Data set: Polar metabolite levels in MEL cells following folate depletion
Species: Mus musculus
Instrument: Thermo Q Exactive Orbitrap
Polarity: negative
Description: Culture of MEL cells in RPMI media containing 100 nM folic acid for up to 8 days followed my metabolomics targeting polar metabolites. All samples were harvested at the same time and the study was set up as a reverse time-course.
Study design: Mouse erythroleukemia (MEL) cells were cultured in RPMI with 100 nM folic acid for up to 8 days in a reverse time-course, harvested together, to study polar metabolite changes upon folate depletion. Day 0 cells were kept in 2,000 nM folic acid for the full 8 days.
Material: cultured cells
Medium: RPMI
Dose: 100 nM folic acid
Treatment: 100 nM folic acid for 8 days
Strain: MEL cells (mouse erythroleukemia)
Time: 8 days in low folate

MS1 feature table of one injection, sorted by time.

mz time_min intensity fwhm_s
158.922 11.09 7.0e4 9
543.436 11.09 5.9e4 9
123.057 11.09 5.5e4 16
838.443 11.09 5.3e4 9
515.233 11.09 5.2e4 7
217.036 11.13 4.9e5 11
505.950 11.13 4.6e5 15
505.958 11.13 3.5e5 13
528.460 11.13 3.1e5 11
88.004 11.13 1.9e5 117
264.976 11.13 1.6e5 16
505.939 11.13 1.6e5 14
319.045 11.13 1.4e5 28
770.979 11.13 1.1e5 9
554.494 11.13 1.1e5 11
74.994 11.13 1.0e5 16
565.920 11.13 9.9e4 11
505.606 11.13 9.4e4 7
476.991 11.13 9.4e4 9
506.363 11.13 8.3e4 7
566.465 11.13 8.1e4 14
463.971 11.13 7.7e4 14
506.291 11.13 7.5e4 9
205.984 11.13 7.2e4 16
408.882 11.13 7.1e4 9
546.504 11.17 2.7e5 14
421.105 11.17 1.5e5 11
519.192 11.17 9.1e4 16
89.006 11.17 7.1e4 18
244.962 11.17 6.3e4 12
171.103 11.17 5.8e4 220
512.979 11.17 2.7e4 14
282.523 11.21 3.2e5 16
135.035 11.21 2.4e5 16
211.002 11.21 2.3e5 18
382.040 11.21 1.1e5 14
284.066 11.21 9.8e4 14
134.978 11.21 9.8e4 11
419.025 11.21 9.7e4 12
233.031 11.21 8.7e4 16
533.207 11.21 8.3e4 18
439.097 11.21 8.0e4 11
323.029 11.21 7.6e4 12
122.025 11.21 6.6e4 468
272.001 11.21 5.4e4 12
473.171 11.21 5.2e4 21
113.000 11.21 5.0e4 63
506.377 11.21 3.7e4 9
517.196 11.21 2.7e4 7
309.507 11.25 4.9e5 14
349.023 11.25 2.8e5 16
587.032 11.25 2.2e5 14
406.033 11.25 1.8e5 19
390.956 11.25 1.6e5 16
152.987 11.25 1.6e5 16
456.994 11.25 1.6e5 9
304.983 11.25 1.3e5 18
171.140 11.25 1.0e5 131
346.949 11.25 9.6e4 18
328.938 11.25 8.8e4 18
172.002 11.25 8.2e4 25
348.027 11.25 7.9e4 12
351.039 11.25 7.2e4 14
144.067 11.25 7.0e4 39
127.898 11.25 6.2e4 63
381.033 11.25 6.2e4 28
182.997 11.25 4.7e4 12
218.031 11.25 4.3e4 42
310.989 11.29 4.4e5 25
390.038 11.29 3.8e5 23
425.040 11.29 3.5e5 16
228.997 11.29 2.3e5 26
309.993 11.29 1.1e5 21
135.082 11.29 9.3e4 18
239.004 11.29 9.1e4 40
157.012 11.29 8.6e4 28
424.043 11.29 8.2e4 18
138.020 11.29 6.6e4 65
326.975 11.29 6.5e4 12
389.018 11.29 6.3e4 14
145.062 11.29 6.1e4 18
317.100 11.29 5.5e4 16
620.023 11.29 5.1e4 12
135.045 11.29 4.9e4 9
156.067 11.29 4.3e4 54
469.011 11.29 3.8e4 14
135.025 11.32 2.2e5 19
388.967 11.32 1.9e5 33
362.052 11.32 1.4e5 14
332.063 11.32 9.9e4 19
134.988 11.32 7.2e4 19
169.099 11.32 6.4e4 67
536.069 11.32 6.0e4 12
424.056 11.32 4.6e4 14
130.999 11.32 3.7e4 47
303.084 11.36 1.3e5 14
318.061 11.36 7.7e4 14
475.032 11.36 6.8e4 14
190.055 11.36 6.8e4 14
134.978 11.36 6.6e4 21
176.021 11.36 6.1e4 12
143.072 11.36 5.7e4 171
281.005 11.36 5.6e4 12
72.970 11.36 4.4e4 12
135.019 11.36 4.3e4 12
163.062 11.36 4.2e4 49
127.052 11.36 3.6e4 12
365.038 11.40 3.1e5 39
467.046 11.40 3.0e5 14
357.001 11.40 3.0e5 14
199.002 11.40 2.1e5 14
175.036 11.40 1.9e5 9
380.017 11.40 8.5e4 19
359.004 11.40 8.0e4 14
378.983 11.40 7.9e4 14
231.052 11.40 5.8e4 12
287.101 11.40 4.6e4 12
406.045 11.40 3.8e4 14
519.054 11.42 1.7e5 8
101.025 11.44 5.0e5 9
347.003 11.44 2.8e5 12
377.014 11.44 2.5e5 16
535.085 11.44 2.4e5 16
445.017 11.44 1.6e5 12
160.963 11.44 1.4e5 14
400.995 11.44 1.4e5 16
435.056 11.44 1.4e5 14
447.064 11.44 8.2e4 14
366.939 11.44 7.1e4 16
415.007 11.44 6.8e4 9
451.051 11.44 6.6e4 9
158.083 11.44 6.5e4 270
328.993 11.44 6.4e4 9
387.971 11.44 6.3e4 26
304.062 11.44 5.6e4 12
337.001 11.44 5.3e4 14
336.328 11.44 4.8e4 46
263.041 11.44 4.5e4 16
523.059 11.44 3.6e4 9
282.963 11.44 3.5e4 12
361.019 11.48 3.8e5 16
331.008 11.48 2.9e5 14
332.022 11.48 2.7e5 16
371.540 11.48 1.9e5 19
232.953 11.48 1.8e5 12
254.992 11.48 1.7e5 14
262.964 11.48 1.4e5 23
135.036 11.48 1.3e5 23
206.968 11.48 1.3e5 16
186.047 11.48 1.2e5 14
370.980 11.48 1.2e5 12
226.943 11.48 1.2e5 16
288.960 11.48 1.0e5 16
340.969 11.48 9.5e4 9
428.085 11.48 8.7e4 14
356.388 11.48 8.1e4 9
395.025 11.48 7.3e4 14
125.025 11.48 5.4e4 108
220.984 11.48 4.9e4 14
130.015 11.48 4.7e4 28
589.110 11.48 4.0e4 12
328.060 11.48 3.5e4 28
87.009 11.52 3.5e5 47
349.055 11.52 1.6e5 23
125.900 11.52 1.0e5 9
275.089 11.52 9.8e4 14
170.997 11.52 9.3e4 40
375.039 11.52 7.7e4 37
297.154 11.52 5.9e4 178
168.082 11.52 5.1e4 436
254.044 11.52 4.4e4 9
465.090 11.52 3.2e4 9
257.968 11.52 3.1e4 26
402.012 11.56 4.0e5 19
181.015 11.56 7.3e4 28
189.005 11.56 5.5e4 37
241.012 11.56 4.7e4 9
173.082 11.56 3.8e4 23
151.052 11.56 3.3e4 49
289.069 11.60 4.5e5 12
385.064 11.60 3.5e5 33
261.073 11.60 3.3e5 12
243.063 11.60 1.3e5 14
206.031 11.60 8.5e4 21
175.017 11.60 7.8e4 19
349.043 11.60 6.9e4 47
136.965 11.60 6.3e4 14
501.218 11.60 5.3e4 22
288.132 11.60 5.1e4 12
158.945 11.60 4.7e4 14
305.053 11.60 3.5e4 12
201.136 11.60 3.4e4 14
166.958 11.60 2.9e4 21
137.941 11.60 2.9e4 26
252.925 11.60 2.7e4 14
194.906 11.60 2.6e4 19
271.058 11.63 1.1e5 12
154.948 11.63 7.2e4 51
258.922 11.63 7.1e4 37
154.015 11.63 4.6e4 47
441.182 11.63 3.9e4 28
380.049 11.63 3.4e4 19
221.155 11.63 3.2e4 14
182.059 11.63 3.2e4 9
224.916 11.63 2.9e4 12
118.999 11.67 4.9e5 16
431.101 11.67 1.2e5 14
643.121 11.67 6.8e4 14
188.940 11.67 5.3e4 26
144.031 11.67 4.8e4 14
350.051 11.67 3.9e4 9
242.962 11.67 3.5e4 28
187.098 11.67 3.4e4 42
160.062 11.67 3.2e4 28
309.081 11.67 3.0e4 23
173.046 11.67 2.8e4 30
321.047 11.67 2.7e4 9
351.058 11.71 2.4e5 30
368.057 11.71 2.4e5 33
356.977 11.71 1.2e5 28
125.900 11.71 9.7e4 12
149.010 11.71 8.9e4 14
226.997 11.71 8.0e4 30
295.032 11.71 7.2e4 14
109.041 11.71 5.3e4 54
143.035 11.71 5.3e4 47
432.085 11.71 4.6e4 14
487.202 11.71 4.6e4 21
304.080 11.71 4.4e4 9
468.960 11.71 4.3e4 23
123.057 11.71 3.7e4 37
87.045 11.71 3.5e4 37
177.041 11.71 3.4e4 40
131.072 11.71 3.3e4 21
166.015 11.71 3.1e4 16
101.025 11.75 5.3e5 28
390.983 11.75 4.0e5 33
338.067 11.75 1.2e5 14
389.987 11.75 1.1e5 26
253.003 11.75 7.3e4 42
173.958 11.75 6.7e4 37
166.044 11.75 6.2e4 35
239.141 11.75 4.3e4 56
72.970 11.75 3.7e4 21
233.031 11.75 3.7e4 19
238.021 11.75 3.4e4 19
276.932 11.75 3.3e4 35
134.866 11.75 3.3e4 26
336.900 11.75 3.0e4 23
509.934 11.77 3.0e4 14
205.036 11.79 5.2e5 30
312.009 11.79 4.2e5 28
487.953 11.79 4.0e5 16
252.478 11.79 3.1e5 16
380.545 11.79 2.5e5 16
244.471 11.79 1.6e5 16
744.089 11.79 1.3e5 33
288.085 11.79 1.1e5 16
487.966 11.79 1.0e5 14
187.025 11.79 8.4e4 23
762.102 11.79 7.9e4 19
256.978 11.79 7.2e4 12
521.942 11.79 7.0e4 12
518.087 11.79 6.9e4 14
132.868 11.79 6.3e4 35
393.050 11.79 5.8e4 35
254.016 11.79 5.4e4 26
300.048 11.79 4.3e4 16
174.955 11.79 4.1e4 30
212.003 11.79 3.8e4 16
175.062 11.79 3.8e4 19
157.051 11.79 3.7e4 35
509.949 11.79 3.0e4 7
211.098 11.79 2.9e4 12
158.925 11.79 2.8e4 12
154.088 11.79 2.8e4 14
147.067 11.79 2.6e4 30
278.999 11.83 1.5e5 42
359.044 11.83 1.1e5 30
374.998 11.83 1.0e5 12
306.051 11.83 9.3e4 16
274.058 11.83 5.5e4 12
235.027 11.83 5.1e4 19
142.999 11.83 5.0e4 49
253.477 11.83 4.8e4 16
407.987 11.83 3.8e4 9
110.036 11.83 3.3e4 16
175.015 11.83 3.2e4 12
273.483 11.83 3.1e4 9
322.931 11.87 2.9e5 12
359.003 11.87 2.1e5 14
226.942 11.87 1.3e5 14
334.959 11.87 9.9e4 12
549.549 11.87 9.4e4 9
160.950 11.87 7.2e4 297
731.109 11.87 6.1e4 12
148.965 11.87 5.8e4 12
667.069 11.87 5.7e4 16
188.958 11.87 4.5e4 9
100.988 11.87 3.6e4 21
146.025 11.87 3.1e4 14
743.191 11.87 3.1e4 12
233.155 11.87 2.8e4 14
306.068 11.91 4.7e5 16
405.074 11.91 2.8e5 16
617.156 11.91 2.2e5 14
236.024 11.91 1.9e5 12
655.113 11.91 1.7e5 14
308.073 11.91 1.6e5 16
649.100 11.91 1.2e5 14
452.084 11.91 1.1e5 12
203.044 11.91 9.3e4 9
636.134 11.91 8.0e4 12
709.126 11.91 7.4e4 12
338.006 11.91 5.8e4 26
610.117 11.91 5.8e4 9
203.057 11.91 5.3e4 33
304.062 11.91 5.0e4 16
126.020 11.91 4.9e4 47
671.083 11.91 4.2e4 12
267.036 11.91 3.9e4 19
677.096 11.91 3.1e4 14
272.090 11.91 3.1e4 9
114.952 11.91 3.0e4 12
275.089 11.95 2.2e5 14
210.034 11.95 1.1e5 37
189.041 11.95 4.2e4 21
305.088 11.95 3.7e4 12
82.030 11.95 3.3e4 9
150.002 11.95 3.0e4 16
293.535 11.98 1.9e5 16
175.033 11.98 7.4e4 9
278.003 11.98 4.7e4 30
250.948 11.98 4.1e4 44
158.010 11.98 3.9e4 28
610.061 11.98 3.5e4 9
185.082 11.98 3.4e4 40
102.028 11.98 2.6e4 14
281.016 12.02 2.8e5 14
209.977 12.02 2.6e5 12
558.040 12.02 1.0e5 12
262.954 12.02 6.6e4 12
138.988 12.02 6.4e4 23
554.126 12.02 6.0e4 9
211.972 12.02 5.4e4 12
263.005 12.02 4.1e4 12
271.940 12.02 4.1e4 9
212.970 12.02 4.0e4 9
242.465 12.02 3.8e4 9
313.950 12.02 3.2e4 9
130.015 12.02 2.9e4 12
247.058 12.06 4.7e5 16
261.073 12.06 3.9e5 14
96.960 12.06 3.7e5 12
275.018 12.06 3.3e5 16
270.940 12.06 3.0e5 12
463.969 12.06 2.4e5 16
287.954 12.06 2.2e5 12
232.010 12.06 2.1e5 33
366.928 12.06 1.5e5 12
348.918 12.06 1.1e5 12
125.900 12.06 1.1e5 21
289.950 12.06 9.8e4 12
248.042 12.06 9.7e4 16
132.995 12.06 9.0e4 12
269.943 12.06 8.7e4 7
256.014 12.06 8.5e4 14
258.976 12.06 8.0e4 14
290.947 12.06 7.8e4 12
314.947 12.06 7.0e4 12
110.970 12.06 4.5e4 9
384.002 12.06 3.2e4 12
229.047 12.10 1.3e5 12
160.026 12.10 4.7e4 37
144.946 12.10 4.1e4 12
102.020 12.10 3.9e4 54
223.010 12.10 3.6e4 16
515.928 12.10 2.9e4 7
505.436 12.12 4.6e4 14
200.994 12.14 3.2e5 14
501.936 12.14 2.4e5 10
359.990 12.14 2.1e5 16
482.926 12.14 2.1e5 12
482.933 12.14 1.9e5 12
542.929 12.14 1.5e5 14
518.958 12.14 1.3e5 14
417.023 12.14 1.3e5 14
282.954 12.14 1.2e5 14
264.943 12.14 1.2e5 12
267.439 12.14 9.5e4 16
304.983 12.14 9.2e4 14
542.890 12.14 8.6e4 19
169.493 12.14 6.9e4 19
500.962 12.14 6.6e4 10
560.941 12.14 6.6e4 9
74.994 12.14 6.2e4 23
490.949 12.14 5.8e4 14
564.954 12.14 5.2e4 12
362.052 12.14 4.7e4 14
483.315 12.14 4.6e4 9
